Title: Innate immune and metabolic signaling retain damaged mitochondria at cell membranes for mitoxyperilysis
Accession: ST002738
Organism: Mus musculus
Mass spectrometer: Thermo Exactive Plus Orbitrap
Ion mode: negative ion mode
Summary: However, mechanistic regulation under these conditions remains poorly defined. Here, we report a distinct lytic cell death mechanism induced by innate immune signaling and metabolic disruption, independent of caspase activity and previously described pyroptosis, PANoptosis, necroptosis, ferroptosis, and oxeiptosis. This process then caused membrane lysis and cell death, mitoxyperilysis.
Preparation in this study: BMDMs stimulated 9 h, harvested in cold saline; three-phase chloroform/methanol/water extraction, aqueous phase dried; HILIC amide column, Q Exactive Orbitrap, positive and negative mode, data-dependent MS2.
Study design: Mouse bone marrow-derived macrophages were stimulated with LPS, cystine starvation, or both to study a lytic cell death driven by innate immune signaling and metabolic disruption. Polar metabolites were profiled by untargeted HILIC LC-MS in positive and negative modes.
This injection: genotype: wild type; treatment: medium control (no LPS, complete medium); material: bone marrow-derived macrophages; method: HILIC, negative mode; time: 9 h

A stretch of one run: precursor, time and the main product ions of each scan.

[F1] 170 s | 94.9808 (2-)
pic 76.970 / 48
pic 79.957 / 319
pic 94.981 / 999

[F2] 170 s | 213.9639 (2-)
pic 134.007 / 491
pic 150.002 / 137
pic 172.118 / 15
pic 198.726 / 16
pic 203.784 / 15
pic 213.964 / 999

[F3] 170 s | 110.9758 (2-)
pic 79.957 / 91
pic 80.965 / 6
pic 95.952 / 19
pic 110.976 / 999

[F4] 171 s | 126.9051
pic 83.050 / 19
pic 98.956 / 16
pic 116.144 / 8
pic 126.905 / 999

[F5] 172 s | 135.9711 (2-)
pic 79.957 / 12
pic 80.965 / 68
pic 105.960 / 24
pic 109.942 / 43
pic 135.971 / 999

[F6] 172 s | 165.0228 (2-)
pic 96.960 / 999
pic 165.023 / 831

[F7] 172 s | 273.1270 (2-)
pic 96.960 / 999
pic 183.139 / 37
pic 273.127 / 671
pic 449.295 / 410
pic 450.298 / 65

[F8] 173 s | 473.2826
pic 205.160 / 9
pic 473.283 / 999

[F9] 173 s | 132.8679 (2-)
pic 50.081 / 6
pic 51.624 / 6
pic 56.606 / 6
pic 58.512 / 7
pic 86.854 / 8
pic 95.818 / 7
pic 109.943 / 7
pic 132.868 / 999

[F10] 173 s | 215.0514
pic 57.892 / 6
pic 57.986 / 6
pic 59.013 / 7
pic 97.131 / 7
pic 98.956 / 8
pic 100.933 / 7
pic 148.915 / 6
pic 178.851 / 6
pic 187.035 / 32
pic 202.924 / 8
pic 215.052 / 999

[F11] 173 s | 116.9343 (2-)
pic 99.926 / 999

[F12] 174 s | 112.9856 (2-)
pic 68.995 / 999
pic 112.986 / 79

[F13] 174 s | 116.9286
pic 99.926 / 117
pic 116.929 / 999

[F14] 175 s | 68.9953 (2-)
pic 68.995 / 999

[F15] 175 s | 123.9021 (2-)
pic 123.902 / 999
pic 123.934 / 6

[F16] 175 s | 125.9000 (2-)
pic 125.900 / 999
pic 125.929 / 273
pic 126.020 / 5

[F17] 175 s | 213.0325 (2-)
pic 52.874 / 8
pic 54.123 / 8
pic 54.722 / 9
pic 57.254 / 9
pic 57.832 / 9
pic 58.278 / 9
pic 65.135 / 10
pic 71.292 / 9
pic 96.960 / 197
pic 133.536 / 10
pic 169.067 / 11
pic 185.037 / 120
pic 203.290 / 12
pic 213.033 / 999

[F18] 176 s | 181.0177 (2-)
pic 57.146 / 15
pic 65.257 / 14
pic 79.957 / 257
pic 80.965 / 16
pic 91.633 / 22
pic 92.977 / 32
pic 96.960 / 325
pic 101.024 / 14
pic 104.757 / 14
pic 107.233 / 17
pic 107.423 / 14
pic 107.448 / 15
pic 120.960 / 24
pic 130.714 / 14
pic 148.992 / 97
pic 151.007 / 302
pic 152.986 / 22
pic 155.586 / 17
pic 168.240 / 15
pic 181.018 / 999
pic 196.633 / 16
pic 198.245 / 14

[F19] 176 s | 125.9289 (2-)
pic 125.900 / 999
pic 125.929 / 274

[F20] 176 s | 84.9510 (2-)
pic 53.572 / 6
pic 55.681 / 5
pic 58.758 / 5
pic 64.495 / 6
pic 65.693 / 5
pic 66.449 / 6
pic 67.486 / 5
pic 68.956 / 40
pic 69.331 / 7
pic 70.623 / 6
pic 72.679 / 7
pic 74.050 / 6
pic 76.637 / 6
pic 78.938 / 6
pic 79.412 / 5
pic 84.951 / 999

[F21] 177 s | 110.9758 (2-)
pic 79.957 / 96
pic 80.965 / 15
pic 95.952 / 25
pic 110.976 / 999

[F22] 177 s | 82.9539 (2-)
pic 66.959 / 42
pic 82.954 / 999

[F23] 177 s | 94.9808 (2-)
pic 76.970 / 32
pic 79.957 / 299
pic 94.981 / 999

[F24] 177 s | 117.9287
pic 65.952 / 6
pic 95.093 / 7
pic 100.926 / 83
pic 117.929 / 999

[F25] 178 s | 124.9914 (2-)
pic 95.934 / 30
pic 96.960 / 999
pic 97.029 / 74
pic 124.992 / 945

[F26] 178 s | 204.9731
pic 64.981 / 10
pic 69.069 / 9
pic 71.003 / 8
pic 110.008 / 10
pic 116.052 / 11
pic 125.024 / 13
pic 136.894 / 10
pic 141.011 / 26
pic 198.120 / 12
pic 204.973 / 999

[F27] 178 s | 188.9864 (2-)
pic 52.506 / 27
pic 53.541 / 25
pic 56.452 / 27
pic 56.995 / 26
pic 61.796 / 28
pic 63.941 / 27
pic 65.522 / 31
pic 69.014 / 27
pic 70.478 / 32
pic 72.039 / 30
pic 79.957 / 59
pic 80.965 / 293
pic 85.651 / 32
pic 105.798 / 32
pic 109.030 / 676
pic 111.353 / 33
pic 132.150 / 38
pic 139.479 / 33
pic 146.585 / 39
pic 166.662 / 40
pic 188.987 / 999

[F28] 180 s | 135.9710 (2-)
pic 79.957 / 9
pic 80.965 / 51
pic 105.960 / 29
pic 109.942 / 45
pic 135.971 / 999

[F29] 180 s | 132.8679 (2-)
pic 51.504 / 7
pic 52.681 / 8
pic 53.355 / 6
pic 55.400 / 7
pic 66.723 / 6
pic 75.541 / 7
pic 87.024 / 7
pic 87.490 / 7
pic 91.633 / 35
pic 92.548 / 9
pic 107.315 / 8
pic 112.985 / 8
pic 132.868 / 999
pic 134.943 / 9
pic 144.486 / 9

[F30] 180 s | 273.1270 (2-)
pic 96.960 / 999
pic 255.124 / 41
pic 273.127 / 755
pic 449.295 / 398
pic 450.298 / 47
